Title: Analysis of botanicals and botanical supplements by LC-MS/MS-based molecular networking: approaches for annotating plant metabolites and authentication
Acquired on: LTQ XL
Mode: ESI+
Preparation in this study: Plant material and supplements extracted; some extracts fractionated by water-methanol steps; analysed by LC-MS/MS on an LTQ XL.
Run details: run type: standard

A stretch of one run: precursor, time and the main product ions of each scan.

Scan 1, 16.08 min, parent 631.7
strong (>30%): 631.6 622.4
medium (5-30%): 613.3 609.1 600.5 578.4 573.2 556.1 543.1 490.4 443.5 424.0 392.9 367.3 358.2 357.2 353.1 267.3

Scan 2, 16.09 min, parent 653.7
strong (>30%): 653.4 644.3
medium (5-30%): 645.0 636.4 635.4 631.5 630.8 624.3 623.1 612.5 607.1 596.6 587.5 579.5 512.1 495.6 370.8 273.2

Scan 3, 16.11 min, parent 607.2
strong (>30%): 590.0 589.4
medium (5-30%): 607.4 597.4 545.2 535.5 527.4 457.2 443.6 435.4 413.3 391.3 369.4 347.4 303.1 259.4 237.3 232.2

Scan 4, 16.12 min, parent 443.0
strong (>30%): 434.2 425.3 424.3 383.3 311.4 295.1 283.3 255.1 237.3 209.1
medium (5-30%): 432.6 411.3 369.1 325.2 267.1 253.3 251.2 221.2

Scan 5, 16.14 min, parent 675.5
strong (>30%): 675.6 652.9 510.8
medium (5-30%): 666.3 657.3 646.7 644.5 641.2 578.1 534.2 512.2 455.6 397.0 396.3 353.4 342.3 291.1 243.1

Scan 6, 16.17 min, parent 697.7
strong (>30%): 697.5
medium (5-30%): 688.4 682.0 679.5 674.4 657.4 648.6 644.2 639.3 631.3 622.3 534.4 521.3 481.4 450.6 437.4 379.2 321.3

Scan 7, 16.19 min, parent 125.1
strong (>30%): 106.9 97.0
medium (5-30%): 83.0 81.0 68.9
weak (<5%): 124.9 78.9 67.0

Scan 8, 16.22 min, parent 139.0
strong (>30%): 120.9 97.0
medium (5-30%): 139.1 111.0 94.9 92.9 80.9
weak (<5%): 113.8 109.9 97.7 82.9 79.1 56.9

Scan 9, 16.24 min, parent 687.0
strong (>30%): 525.2 507.1
medium (5-30%): 669.0 651.3
weak (<5%): 633.3 549.2 537.1 489.3

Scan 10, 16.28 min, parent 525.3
strong (>30%): 507.1
medium (5-30%): 508.2 489.2
weak (<5%): 525.4 495.2 490.2 467.3 465.0 353.3

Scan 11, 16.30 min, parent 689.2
strong (>30%): 526.2 508.1
medium (5-30%): 671.1 670.1 652.2 527.2 525.4 509.2 507.1
weak (<5%): 653.2 634.1 550.3

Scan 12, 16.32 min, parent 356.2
strong (>30%): 328.1 324.1
medium (5-30%): 341.2 338.2 332.2 325.2 296.1 285.9 173.9
weak (<5%): 337.3 329.2 326.2 295.1 294.3 284.9 270.0 266.3 147.0
